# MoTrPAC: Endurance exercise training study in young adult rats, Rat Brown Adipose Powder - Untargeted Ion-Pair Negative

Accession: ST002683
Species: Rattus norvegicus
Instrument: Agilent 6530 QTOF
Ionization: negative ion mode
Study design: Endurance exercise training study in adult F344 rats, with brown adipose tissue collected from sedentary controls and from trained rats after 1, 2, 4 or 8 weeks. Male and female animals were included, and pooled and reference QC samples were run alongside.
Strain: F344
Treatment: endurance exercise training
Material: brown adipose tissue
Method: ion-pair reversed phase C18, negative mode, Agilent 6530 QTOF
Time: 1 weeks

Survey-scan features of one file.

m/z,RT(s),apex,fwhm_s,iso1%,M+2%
362.292,13,3.0e3,7,-,-
478.983,17,2.3e3,8,-,-
119.036,18,3.3e3,8,-,-
103.042,19,2.5e3,4,-,-
358.963,23,2.5e3,36,-,-
512.935,23,2.2e3,11,-,-
562.977,24,2.5e3,15,-,-
442.971,26,2.4e3,25,-,-
610.907,28,2.7e3,40,-,-
218.007,28,2.7e3,43,-,-
562.985,29,2.5e3,16,-,-
518.951,31,5.0e3,39,-,-
616.927,31,3.8e3,26,-,-
1155.978,32,9.5e3,3,-,-
966.000,33,1.2e4,4,27,-
1062.018,33,9.9e3,3,-,-
1051.946,33,5.5e3,4,-,-
119.036,33,3.5e3,9,-,-
656.956,36,2.3e3,23,-,-
158.939,39,3.0e3,35,-,-
576.933,43,3.3e3,29,43,66
458.969,43,2.4e3,22,-,-
536.917,44,2.6e3,18,-,-
634.884,45,2.8e3,8,-,-
622.966,45,2.3e3,11,-,-
368.922,46,2.8e3,13,-,-
698.942,47,2.3e3,5,-,-
692.916,48,2.3e3,36,-,-
616.931,49,3.1e3,23,-,-
452.916,55,3.5e3,31,-,-
116.929,56,1.0e4,24,-,-
552.889,56,2.6e3,7,-,-
370.914,56,2.6e3,35,-,-
100.934,56,2.4e3,9,-,-
684.994,60,1.1e4,7,-,-
820.938,60,5.4e3,3,-,-
678.933,60,5.0e3,3,-,-
1064.934,61,7.2e3,6,-,-
383.023,62,9.5e3,7,-,-
962.960,62,5.5e3,6,-,-
1116.956,63,9.8e3,5,-,-
954.937,63,6.8e3,6,-,-
855.962,63,6.3e3,4,-,-
1019.975,63,5.4e3,4,-,-
1198.960,64,7.4e3,4,-,-
683.991,64,6.3e3,7,-,-
690.946,64,5.7e3,5,-,-
1135.938,64,3.3e3,4,-,-
592.965,65,7.9e3,5,-,-
495.984,65,7.3e3,4,-,-
1148.922,65,5.1e3,8,-,-
1196.939,65,4.8e3,7,-,-
1186.981,65,4.0e3,6,-,-
398.002,65,3.9e3,4,-,-
1089.909,66,1.2e4,5,-,-
716.945,66,1.1e4,5,-,-
715.946,66,1.1e4,5,-,-
978.941,66,1.0e4,5,-,-
879.961,66,1.0e4,8,-,-
994.917,66,9.9e3,5,-,-
1026.996,66,9.5e3,5,-,-
700.971,66,8.5e3,5,-,-
1123.978,66,8.5e3,5,-,-
618.962,66,8.2e3,5,-,-
1060.950,66,7.2e3,5,-,-
1114.939,66,6.5e3,6,-,-
1141.959,66,6.3e3,5,-,-
602.989,66,5.9e3,5,-,-
1097.959,66,5.5e3,6,-,-
224.035,66,5.3e3,5,-,-
1016.954,66,5.2e3,4,-,-
1180.970,66,5.1e3,5,-,-
143.029,66,4.9e3,5,-,-
1195.945,66,3.8e3,6,-,-
1096.976,66,3.3e3,7,-,-
1089.000,68,6.5e3,7,-,-
998.979,68,4.0e3,7,-,-
116.928,71,4.5e3,4,-,-
284.099,73,6.2e3,3,-,-
74.025,73,5.8e3,3,-,-
214.049,74,1.2e4,4,-,-
325.126,74,1.1e4,9,-,-
242.080,74,1.0e4,4,-,-
271.004,74,8.6e3,3,-,-
286.978,74,5.8e3,3,-,-
127.052,74,5.8e3,4,-,-
128.035,74,2.7e3,5,-,-
714.107,75,6.7e3,3,-,-
771.061,75,4.2e3,4,-,-
1008.177,76,1.1e4,4,-,-
883.163,76,1.0e4,5,-,-
964.134,76,9.2e3,4,-,-
589.093,76,8.5e3,4,-,-
839.120,76,8.5e3,4,-,-
1186.634,76,8.2e3,4,-,-
753.076,76,8.1e3,4,-,-
394.104,76,3.8e3,6,-,-
111.948,76,3.3e3,6,-,-
503.047,76,3.1e3,4,-,-
521.034,76,3.1e3,5,-,-
